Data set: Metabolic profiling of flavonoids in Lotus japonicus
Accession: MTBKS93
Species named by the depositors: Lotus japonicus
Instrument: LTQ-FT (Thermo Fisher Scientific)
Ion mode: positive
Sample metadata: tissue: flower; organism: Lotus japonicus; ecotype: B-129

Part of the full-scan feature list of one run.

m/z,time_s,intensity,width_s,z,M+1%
224.1857,2566,1.5e4,29,-,-
975.5183,2566,1.4e4,31,-,-
626.7992,2566,1.2e4,16,-,-
221.1901,2566,1.2e4,12,-,-
209.6318,2566,6.9e3,20,-,-
220.6229,2566,6.7e3,20,-,-
1124.5327,2566,5.7e3,54,-,-
1267.5972,2569,3.7e4,25,1,56
1146.7551,2569,2.1e4,65,1,66
859.3380,2569,1.3e4,24,-,-
503.2168,2569,1.1e4,16,-,-
367.2365,2569,5.1e3,21,-,-
886.3631,2571,2.8e4,20,-,-
1103.5563,2571,4.7e3,20,-,-
1237.6232,2574,3.3e4,19,1,78
1139.6529,2574,3.0e4,194,-,-
550.8414,2574,1.5e4,149,-,-
976.4340,2574,1.3e4,26,-,-
561.8586,2574,1.2e4,212,-,-
375.2346,2574,8.9e3,193,-,-
281.1672,2574,6.6e3,187,-,-
224.9353,2574,4.7e3,36,-,-
552.3543,2578,8.2e3,48,-,-
1124.4883,2578,5.8e3,37,-,-
1012.4547,2581,1.4e4,60,-,-
294.2639,2581,1.3e4,18,-,-
1107.5583,2581,9.5e3,15,-,-
252.2168,2585,5.8e3,19,-,-
235.1804,2589,3.6e4,19,-,-
585.2886,2589,2.1e4,15,-,-
1126.6459,2589,1.7e4,123,-,-
1160.5287,2589,1.6e4,49,-,-
787.3606,2589,1.5e4,22,-,-
272.1913,2589,1.3e4,38,-,-
224.1856,2589,1.1e4,15,-,-
522.2911,2589,9.7e3,19,-,-
203.0927,2589,7.2e3,184,-,-
609.2582,2589,6.7e3,25,-,-
551.8546,2593,2.1e4,41,-,-
207.1591,2593,9.7e3,94,-,-
203.0951,2593,6.4e3,88,-,-
270.1384,2593,4.6e3,43,-,-
540.9472,2596,1.6e4,57,-,-
1103.6623,2596,1.3e4,227,-,-
811.3962,2596,1.2e4,223,-,-
449.1078,2596,1.0e4,34,-,-
1123.5198,2596,4.2e3,22,-,-
1026.4710,2600,9.7e3,37,-,-
1141.6597,2600,7.5e3,34,-,-
1123.5519,2600,6.1e3,50,-,-
810.3745,2600,4.3e3,26,-,-
376.0336,2604,2.8e4,19,-,-
714.2247,2607,3.3e4,15,-,-
1091.5648,2607,3.1e4,15,1,45
697.1985,2607,1.8e4,15,-,-
609.2589,2607,6.1e3,88,-,-
510.1611,2611,2.4e4,23,-,-
1007.2456,2611,2.3e4,15,-,-
812.4211,2611,9.7e3,75,-,-
1101.4115,2615,1.8e4,15,1,58
1423.6414,2615,1.7e4,19,-,-
280.9222,2615,1.1e4,121,-,-
1268.6356,2615,1.0e4,26,-,-
959.5227,2615,9.1e3,23,-,-
1123.4527,2615,4.0e3,22,-,-
679.2986,2619,2.9e4,15,-,-
498.2916,2619,1.9e4,49,-,-
305.1431,2619,1.0e4,162,-,-
405.4616,2619,1.0e4,34,-,-
1123.5361,2619,6.3e3,45,-,-
559.3533,2619,6.0e3,100,-,-
1135.5552,2622,3.0e4,23,1,84
419.2639,2622,7.9e3,19,-,-
441.2396,2622,6.4e3,19,-,-
445.2436,2626,1.9e4,37,-,-
480.1430,2626,4.4e3,26,-,-
379.0333,2630,6.1e3,37,-,-
1124.5540,2630,4.1e3,41,-,-
984.4598,2634,2.2e4,44,1,45
503.2467,2634,1.9e4,56,-,-
374.8918,2634,1.7e4,252,3,49
550.8410,2634,1.3e4,55,2,55
229.1411,2634,1.1e4,34,-,-
1267.6352,2634,9.8e3,49,-,-
207.1592,2634,8.1e3,26,-,-
563.3383,2637,5.0e3,30,-,-
903.2564,2641,1.9e4,15,-,-
1124.6122,2641,1.8e4,168,-,-
270.1385,2641,5.1e3,209,-,-
560.2342,2645,1.8e4,15,-,-
224.1855,2645,9.6e3,47,-,-
449.1011,2645,7.6e3,22,-,-
367.2298,2645,7.5e3,203,-,-
551.8450,2645,6.0e3,98,-,-
810.8791,2645,5.0e3,37,-,-
665.2825,2648,3.6e4,30,-,-
1241.4859,2648,2.9e4,26,1,47
476.2495,2648,2.0e4,19,-,-
405.2085,2648,2.0e4,59,-,-
294.2639,2648,1.6e4,38,-,-
